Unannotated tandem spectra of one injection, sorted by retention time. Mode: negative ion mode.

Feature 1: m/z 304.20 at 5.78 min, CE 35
++++ > 50 %	155.41, 197.32
+++ 15–50 %	171.35, 198.28, 199.14, 215.17, 217.63, 236.07, 239.49, 263.36, 283.50
++ 4–15 %	154.24, 164.76, 177.47, 196.44, 213.42, 224.41, 242.28, 257.41
+ ≤ 4 %	149.98, 166.20, 223.22

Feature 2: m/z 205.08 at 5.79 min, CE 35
++++ > 50 %	164.30, 184.39
+++ 15–50 %	116.24, 120.35, 136.30, 140.29, 144.30, 156.37, 176.43
++ 4–15 %	124.55, 134.16, 154.21, 165.01

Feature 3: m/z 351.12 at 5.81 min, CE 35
++++ > 50 %	246.39, 310.39, 330.42
+++ 15–50 %	198.40, 226.25, 290.41, 302.52
++ 4–15 %	178.30, 199.29, 203.94, 206.36, 220.47, 244.35, 248.39, 266.61, 268.35, 270.38, 282.38, 286.34, 322.61, 332.34, 351.13

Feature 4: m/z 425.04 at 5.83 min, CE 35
++++ > 50 %	302.20, 315.96, 324.22, 344.44, 364.44, 384.40, 404.41
+++ 15–50 %	272.57, 300.27, 304.26, 320.38, 336.40, 340.36, 352.39, 354.39, 362.64, 406.31
++ 4–15 %	198.30, 219.96, 270.02, 314.46, 326.39

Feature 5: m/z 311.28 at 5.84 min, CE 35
++++ > 50 %	274.16, 290.37
+++ 15–50 %	206.33, 222.65, 230.47, 250.31, 262.46, 270.36, 275.14, 292.26, 293.04
++ 4–15 %	140.35, 154.50, 162.26, 184.12, 204.36, 226.32, 232.42, 243.14, 246.23, 248.68, 266.32

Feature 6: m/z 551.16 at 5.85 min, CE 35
++++ > 50 %	311.91, 322.45, 326.39, 346.44, 366.39, 382.47, 406.36, 426.42, 450.42, 510.49, 530.41, 532.54
+++ 15–50 %	128.04, 320.47, 340.20, 368.50, 374.51, 386.51, 410.51, 462.44, 466.52, 490.42

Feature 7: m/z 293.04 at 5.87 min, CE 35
++++ > 50 %	272.32, 274.22
+++ 15–50 %	160.28, 184.15, 192.47, 220.51, 232.43, 252.45
++ 4–15 %	118.17, 158.51, 161.14, 162.33, 164.28, 186.36, 191.56, 198.78, 204.21, 208.27, 212.44, 235.51, 244.18, 248.60

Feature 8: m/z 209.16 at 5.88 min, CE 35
++++ > 50 %	120.22, 144.33, 148.30, 168.29, 172.32, 180.49, 188.49
+++ 15–50 %	122.37, 124.25, 137.16, 154.11, 160.43, 164.51, 209.14
++ 4–15 %	104.16, 110.40, 121.33, 140.28

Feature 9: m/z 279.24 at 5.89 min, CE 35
++++ > 50 %	232.31, 238.53, 258.38
+++ 15–50 %	154.21, 214.25, 218.15, 232.80, 279.56
++ 4–15 %	128.19, 142.35, 166.42, 210.51, 218.88, 229.99, 242.40, 260.80
+ ≤ 4 %	190.62

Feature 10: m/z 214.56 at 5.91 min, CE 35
++++ > 50 %	214.51
+++ 15–50 %	155.35
++ 4–15 %	154.29, 156.27
+ ≤ 4 %	130.31, 157.34, 157.86

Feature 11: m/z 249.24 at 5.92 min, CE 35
++++ > 50 %	208.26, 228.33
+++ 15–50 %	160.12, 164.67, 188.45, 249.46
++ 4–15 %	180.93, 182.35, 228.93
+ ≤ 4 %	144.15, 150.06

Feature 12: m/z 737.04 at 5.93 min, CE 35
++++ > 50 %	404.28, 436.47, 736.66
+++ 15–50 %	300.80, 319.11, 384.44, 390.26, 398.53, 410.39, 412.48, 420.56, 444.32, 458.49, 460.91, 492.49, 498.63, 548.40, 552.50, 572.72, 574.54, 676.70, 716.70

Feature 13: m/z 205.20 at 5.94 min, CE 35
++++ > 50 %	164.32, 184.60
+++ 15–50 %	120.22, 144.35, 154.52, 160.44
++ 4–15 %	116.48, 140.40, 145.00, 156.58, 158.22, 176.40, 205.51

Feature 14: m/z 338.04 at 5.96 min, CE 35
++++ > 50 %	297.35, 317.38
+++ 15–50 %	117.98, 120.36, 164.16, 170.34, 211.18, 215.25, 233.49, 248.46, 249.48, 251.52, 253.56, 257.21, 277.39, 292.16, 319.32
++ 4–15 %	136.18, 208.00, 209.31, 225.13, 293.41

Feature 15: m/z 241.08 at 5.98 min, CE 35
++++ > 50 %	132.36, 196.45, 220.52
+++ 15–50 %	116.39, 154.14, 156.33
++ 4–15 %	130.44, 155.03, 172.26, 176.41, 178.41, 180.36, 182.42, 192.36, 194.38, 196.95, 200.27, 221.95
+ ≤ 4 %	131.15

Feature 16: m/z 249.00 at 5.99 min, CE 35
++++ > 50 %	204.47, 228.41
+++ 15–50 %	116.38, 130.56, 180.19, 188.41, 208.24, 249.33
++ 4–15 %	145.05, 168.45

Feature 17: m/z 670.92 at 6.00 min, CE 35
++++ > 50 %	650.89, 670.65
+++ 15–50 %	172.68, 302.44, 306.46, 352.53, 406.40, 420.36, 436.80, 440.47, 462.35, 466.52, 486.46, 488.73, 490.46, 530.51, 550.52, 570.57, 582.52, 610.58, 630.63, 652.74

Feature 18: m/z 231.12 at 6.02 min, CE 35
++++ > 50 %	210.31
+++ 15–50 %	142.56, 166.21, 182.27, 184.37, 190.37
++ 4–15 %	106.11, 110.34, 116.39, 126.62, 140.57, 162.60, 170.10, 170.74, 182.71, 186.63, 212.40, 231.32
+ ≤ 4 %	164.14

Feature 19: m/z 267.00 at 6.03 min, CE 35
++++ > 50 %	246.20
+++ 15–50 %	122.28, 180.48, 182.04, 202.53, 226.35
++ 4–15 %	136.45, 166.14, 166.58, 168.32, 182.59, 218.26, 225.89
+ ≤ 4 %	142.29, 215.97, 238.74

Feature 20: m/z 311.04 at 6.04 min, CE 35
++++ > 50 %	274.22, 292.27
+++ 15–50 %	138.00, 206.51, 222.60, 250.33, 270.36, 290.40
++ 4–15 %	134.59, 148.40, 178.32, 182.17, 202.44, 204.35, 224.61, 226.21, 238.20, 262.22, 262.65, 275.16, 282.33
+ ≤ 4 %	230.94

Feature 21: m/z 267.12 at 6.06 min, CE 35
++++ > 50 %	216.38, 246.28
+++ 15–50 %	134.68, 142.65, 162.28, 164.48, 178.35, 194.30, 198.42, 218.35, 226.28, 247.09, 267.34
++ 4–15 %	116.20, 125.91, 138.15, 176.42, 182.29, 206.25, 222.29, 222.76, 248.04

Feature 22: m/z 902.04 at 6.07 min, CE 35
++++ > 50 %	430.42
+++ 15–50 %	472.27, 474.52, 505.32, 553.46, 646.92, 655.70, 677.73
++ 4–15 %	338.49, 535.23, 543.63

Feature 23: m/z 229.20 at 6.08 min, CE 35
++++ > 50 %	180.34, 182.28, 188.41, 208.44
+++ 15–50 %	116.39, 132.36, 140.16, 142.32, 152.44, 166.58, 167.16, 168.16, 178.36
++ 4–15 %	124.38, 138.58, 164.38, 164.90, 184.56, 200.41, 201.12

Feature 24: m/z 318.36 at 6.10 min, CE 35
++++ > 50 %	144.34, 318.37
+++ 15–50 %	214.47, 298.32
++ 4–15 %	100.08, 164.55, 172.13, 193.43, 194.39, 196.08, 204.62, 230.13, 234.20, 250.42, 254.48, 278.38, 299.13
+ ≤ 4 %	116.28, 168.36, 186.17, 238.28, 300.42

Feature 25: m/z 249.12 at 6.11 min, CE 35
++++ > 50 %	228.40
+++ 15–50 %	144.36, 180.52, 184.34, 188.55, 200.15, 208.36, 220.32
++ 4–15 %	120.22, 136.10, 154.40, 178.47, 182.43, 249.48

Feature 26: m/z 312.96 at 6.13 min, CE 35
++++ > 50 %	208.41, 272.54, 292.16
+++ 15–50 %	138.39, 160.10, 168.36, 185.04, 192.46, 206.52, 228.55, 232.32, 244.28, 246.32, 250.35, 252.35, 266.72, 274.44, 294.19
++ 4–15 %	132.25, 146.06, 264.47, 276.24

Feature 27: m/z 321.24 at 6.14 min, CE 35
++++ > 50 %	300.47
+++ 15–50 %	146.66, 147.27, 194.28, 196.47, 216.39, 232.39, 236.58, 260.33, 280.40
++ 4–15 %	130.32, 132.35, 176.29, 192.21, 220.58, 242.10, 252.37, 254.25, 274.34, 302.19, 302.69
+ ≤ 4 %	301.23

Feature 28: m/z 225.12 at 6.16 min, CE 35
++++ > 50 %	204.36
+++ 15–50 %	160.44, 164.30, 176.31, 184.41
++ 4–15 %	120.25, 128.31, 132.06, 136.32, 140.26, 152.56, 155.33, 156.28, 158.28, 180.43, 185.03, 196.43, 205.14, 225.20
+ ≤ 4 %	164.87, 208.23

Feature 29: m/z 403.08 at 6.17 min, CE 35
++++ > 50 %	298.28, 322.46, 342.36, 362.31, 382.49
+++ 15–50 %	186.01, 214.53, 232.42, 264.37, 278.30, 286.44, 296.57, 300.63, 302.33, 314.55, 316.65, 334.70, 338.47, 374.46, 384.64
++ 4–15 %	104.46, 294.18

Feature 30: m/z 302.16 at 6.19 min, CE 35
++++ > 50 %	199.44, 261.34
+++ 15–50 %	128.33, 156.30, 171.34, 198.21, 213.33, 217.20, 233.66, 241.24, 255.58, 256.08, 273.72, 281.48, 302.55
++ 4–15 %	197.16, 202.48, 215.30, 216.17, 233.17, 240.50, 283.39

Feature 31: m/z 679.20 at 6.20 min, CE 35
++++ > 50 %	400.41, 408.58, 410.37, 414.58, 430.40, 452.50, 454.55, 468.49, 472.56, 474.59, 498.61, 534.71, 538.56, 558.34, 618.50, 658.59
+++ 15–50 %	366.53, 368.22, 398.34, 494.46, 554.60, 638.59

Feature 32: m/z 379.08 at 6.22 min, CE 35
++++ > 50 %	318.45, 338.45, 358.45
+++ 15–50 %	290.48, 298.27, 360.39
++ 4–15 %	118.59, 186.55, 214.26, 228.49, 234.45, 250.39, 254.40, 274.41, 278.31, 294.36, 310.36, 312.60, 314.29, 330.52, 332.75, 340.45

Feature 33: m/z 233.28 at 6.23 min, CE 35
++++ > 50 %	186.37, 214.44
+++ 15–50 %	168.28, 204.40, 212.39
++ 4–15 %	110.29, 166.36, 172.34, 185.23, 192.25

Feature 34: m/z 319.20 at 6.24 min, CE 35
++++ > 50 %	298.31
+++ 15–50 %	214.29, 278.21
++ 4–15 %	110.64, 145.22, 154.31, 166.50, 168.58, 170.04, 194.35, 210.41, 230.28, 234.37, 238.51, 254.48, 258.36, 270.25, 290.25, 300.37
+ ≤ 4 %	174.16, 182.42, 202.34

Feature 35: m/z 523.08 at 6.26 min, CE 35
++++ > 50 %	378.54, 442.46, 462.46, 482.52, 502.45
+++ 15–50 %	318.50, 326.58, 330.42, 335.61, 340.62, 354.44, 356.37, 358.44, 370.46, 374.27, 376.68, 394.46, 396.48, 398.38, 402.44, 418.38, 422.41

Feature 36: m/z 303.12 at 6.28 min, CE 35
++++ > 50 %	196.33, 282.34
+++ 15–50 %	154.20, 198.47, 238.48, 242.37, 262.42
++ 4–15 %	146.55, 170.21, 174.24, 178.13, 194.43, 197.38, 214.38, 216.30, 222.23, 239.09, 256.34
+ ≤ 4 %	119.89, 176.28, 218.40, 234.12

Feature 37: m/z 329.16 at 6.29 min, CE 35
++++ > 50 %	288.35, 308.37
+++ 15–50 %	100.19, 112.50, 160.20, 194.34, 196.48, 244.55, 248.62, 264.58, 268.23, 270.72, 274.36, 282.63, 310.34
++ 4–15 %	116.32, 184.48, 206.40, 216.60, 220.35, 260.37, 280.42

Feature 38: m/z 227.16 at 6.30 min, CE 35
++++ > 50 %	142.32, 162.46
+++ 15–50 %	186.48, 206.41
++ 4–15 %	138.39, 142.99, 166.63, 178.25, 178.70, 182.27, 198.35, 207.09, 208.66
+ ≤ 4 %	140.26, 183.31

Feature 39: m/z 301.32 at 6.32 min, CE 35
++++ > 50 %	196.43, 260.56, 280.43, 301.57
+++ 15–50 %	112.55, 126.48, 152.71, 156.39, 176.40, 194.21, 216.27, 232.42, 240.49
++ 4–15 %	148.02, 214.20, 215.23, 228.25

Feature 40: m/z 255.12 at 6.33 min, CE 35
++++ > 50 %	170.27, 171.26, 234.37
+++ 15–50 %	142.23, 150.42, 152.27, 158.25, 164.28, 174.07, 178.46, 190.28, 194.45, 214.30
++ 4–15 %	146.24, 155.25, 162.17, 166.98, 168.66, 191.06, 208.20

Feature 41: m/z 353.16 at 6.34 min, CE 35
++++ > 50 %	312.45, 332.39
+++ 15–50 %	146.30, 188.39, 206.30, 208.10, 220.46, 226.38, 228.16, 244.30, 246.31, 248.32, 266.47, 268.43, 270.72, 292.22, 304.39, 334.34
++ 4–15 %	182.30, 272.23, 306.64, 308.59

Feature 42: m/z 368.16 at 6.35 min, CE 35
++++ > 50 %	130.30
+++ 15–50 %	194.29
++ 4–15 %	131.02, 150.39, 171.44, 223.51, 303.55, 321.54, 347.61
+ ≤ 4 %	195.22, 299.52, 327.51

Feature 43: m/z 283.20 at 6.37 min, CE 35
++++ > 50 %	242.27, 262.36
+++ 15–50 %	104.20, 158.19, 178.13, 194.43, 198.36, 216.37, 217.04, 222.41, 224.07, 254.16, 254.61
++ 4–15 %	114.21, 122.10, 136.66, 164.16, 180.55, 200.49, 236.47, 264.72, 283.51

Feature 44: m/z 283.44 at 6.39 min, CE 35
++++ > 50 %	222.46, 223.54, 264.45
+++ 15–50 %	116.10, 128.15, 158.33, 168.84, 176.64, 192.72, 194.26, 195.00, 197.59, 198.28, 199.45, 202.48, 215.46, 216.25, 238.74, 242.33, 243.40, 262.36
++ 4–15 %	256.20

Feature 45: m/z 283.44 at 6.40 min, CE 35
++++ > 50 %	283.35
+++ 15–50 %	222.58, 243.40, 263.40, 265.44
++ 4–15 %	135.00, 167.91, 178.27, 194.64, 195.44, 198.50, 201.32, 202.47, 214.42, 218.04, 242.12
+ ≤ 4 %	193.46, 199.41, 217.20, 223.68, 238.58, 262.99

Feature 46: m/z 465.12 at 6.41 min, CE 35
++++ > 50 %	300.35, 320.51, 340.47, 384.41, 404.42, 424.46, 444.33
+++ 15–50 %	280.32, 298.19, 301.06, 304.41, 316.20, 318.31, 324.44, 328.44, 338.34, 344.39, 358.47, 360.33, 364.49, 380.50, 446.44

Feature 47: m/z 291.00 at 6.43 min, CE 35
++++ > 50 %	186.36, 270.36
+++ 15–50 %	128.40, 166.17, 204.34, 206.32, 208.34, 210.48, 222.29, 230.46, 234.14, 246.74, 250.36, 262.51
++ 4–15 %	142.29, 158.30, 184.44, 192.10, 224.50, 227.00, 228.14, 272.32

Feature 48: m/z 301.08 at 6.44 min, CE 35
++++ > 50 %	260.27, 280.37
+++ 15–50 %	156.33, 172.37, 176.41, 196.37, 198.35, 216.44, 220.43, 232.24, 236.32, 240.39, 254.62
++ 4–15 %	168.20, 170.28, 204.40, 214.35, 252.22, 256.13, 272.35
+ ≤ 4 %	242.24, 282.82

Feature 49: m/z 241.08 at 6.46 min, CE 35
++++ > 50 %	116.31, 132.43, 154.34, 196.38, 220.42
+++ 15–50 %	156.36, 158.34, 180.37, 192.32, 198.15, 200.38
++ 4–15 %	130.32, 150.22, 156.94, 172.46, 176.18, 178.55, 182.51, 221.07
+ ≤ 4 %	129.89, 199.05, 222.02

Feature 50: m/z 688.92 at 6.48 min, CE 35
++++ > 50 %	473.72, 504.51, 568.47, 608.55, 648.64, 668.75, 688.59
+++ 15–50 %	306.47, 347.94, 400.28, 424.45, 438.36, 440.41, 444.48, 464.51, 472.52, 478.39, 484.54, 528.59, 544.54, 582.48, 584.54

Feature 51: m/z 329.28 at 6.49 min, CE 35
++++ > 50 %	308.41
+++ 15–50 %	112.20, 204.34, 244.65, 248.53, 268.38, 288.44
++ 4–15 %	132.02, 156.38, 162.46, 170.08, 174.43, 196.80, 220.38, 228.36, 240.41, 242.48, 249.75, 282.41, 284.70
+ ≤ 4 %	274.90, 310.24

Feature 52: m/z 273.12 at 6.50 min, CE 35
++++ > 50 %	142.22, 168.30, 170.49, 208.32, 232.25, 252.42
+++ 15–50 %	162.12, 180.38, 188.32, 190.38, 192.33, 204.30, 212.31, 224.19, 226.47, 228.40, 244.44
++ 4–15 %	128.14, 148.21, 148.44, 164.17, 187.03

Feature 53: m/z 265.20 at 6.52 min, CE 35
++++ > 50 %	244.29
+++ 15–50 %	109.29, 110.40, 122.37, 154.22, 180.56, 194.26, 204.31, 216.30, 220.63, 224.22
++ 4–15 %	120.48, 123.31, 176.34, 178.41, 184.53, 200.10, 200.94, 224.64, 236.29, 236.80, 265.28

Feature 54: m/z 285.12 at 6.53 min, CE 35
++++ > 50 %	244.33, 264.45
+++ 15–50 %	136.46, 156.36, 178.38, 180.37, 196.40, 200.40, 204.30, 216.46, 218.40, 220.36, 222.45, 238.77
++ 4–15 %	157.16, 158.10, 188.16, 202.41, 210.73, 225.07, 236.24, 256.45

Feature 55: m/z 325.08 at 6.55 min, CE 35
++++ > 50 %	304.44
+++ 15–50 %	264.35, 284.35
++ 4–15 %	150.57, 160.25, 170.15, 180.25, 192.33, 195.08, 196.41, 197.04, 200.32, 218.43, 220.41, 236.66, 238.41, 240.38, 256.17, 260.18, 276.27, 280.40, 325.44

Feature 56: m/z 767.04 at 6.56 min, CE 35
++++ > 50 %	434.40, 476.62, 524.42, 542.63, 766.76
+++ 15–50 %	316.80, 369.98, 373.45, 396.38, 420.55, 438.62, 452.52, 484.62, 502.45, 520.45, 534.51, 560.64, 562.55, 582.71, 606.38, 666.65, 726.58

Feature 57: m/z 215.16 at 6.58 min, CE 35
++++ > 50 %	156.41
+++ 15–50 %	154.35, 155.43, 157.17, 215.43
++ 4–15 %	150.96, 158.15
+ ≤ 4 %	130.15, 136.01, 194.14

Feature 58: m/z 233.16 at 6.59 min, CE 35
++++ > 50 %	214.24
+++ 15–50 %	186.44
++ 4–15 %	128.31, 184.20, 204.55, 212.17, 212.70
+ ≤ 4 %	188.05

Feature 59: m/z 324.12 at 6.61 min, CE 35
++++ > 50 %	303.37
+++ 15–50 %	171.48, 259.44, 263.36, 264.31, 279.46, 283.44, 324.22
++ 4–15 %	179.12, 179.64, 199.21, 215.37, 219.36, 227.56, 235.46, 236.65, 239.52, 240.14, 243.31, 255.54, 277.61, 305.55

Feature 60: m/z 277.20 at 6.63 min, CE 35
++++ > 50 %	192.35
+++ 15–50 %	204.43, 208.56, 212.45, 216.38, 228.44, 232.44, 236.49, 256.33
++ 4–15 %	126.15, 163.02, 166.31, 172.32, 190.39, 206.15, 233.50, 248.59, 258.43
+ ≤ 4 %	119.86, 134.18, 136.15, 172.97

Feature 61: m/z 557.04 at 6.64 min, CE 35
++++ > 50 %	346.16, 372.35, 436.34, 476.48, 496.47, 516.55
+++ 15–50 %	304.52, 314.54, 322.52, 326.39, 330.67, 332.42, 336.49, 344.49, 350.30, 352.44, 362.39, 380.35, 392.44, 412.43, 456.43, 536.51

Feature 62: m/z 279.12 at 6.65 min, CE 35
++++ > 50 %	232.24, 258.42
+++ 15–50 %	194.49, 214.35, 218.51, 230.30, 238.55
++ 4–15 %	142.54, 154.32, 182.25, 190.20, 192.36, 193.27, 198.60, 210.38, 216.19, 220.56, 250.35
+ ≤ 4 %	130.14, 166.84, 234.14

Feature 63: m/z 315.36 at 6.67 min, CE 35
++++ > 50 %	186.58, 294.30, 315.31
+++ 15–50 %	160.35, 164.36, 190.30, 198.96, 210.37, 211.26, 212.88, 224.20, 227.56, 251.11, 254.24, 266.44, 268.25, 268.67, 274.35, 295.52, 297.17
++ 4–15 %	152.42, 269.27

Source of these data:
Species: Mus musculus
Instrument: ABI Sciex 5500 QTrap
Time: embryonic day 18.5
Genotype: wild type
Method: EMS with IDA, negative mode, C18
Material: embryonic eye lens
Sample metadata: chromatography: Reversed phase; Thermo Accucore C18 (100 x 4.6mm, 2um); sample source: Eye lens tissue
Study: Deficiency in glutathione peroxidase 4 (GPX4) results in abnormal lens development and newborn cataract
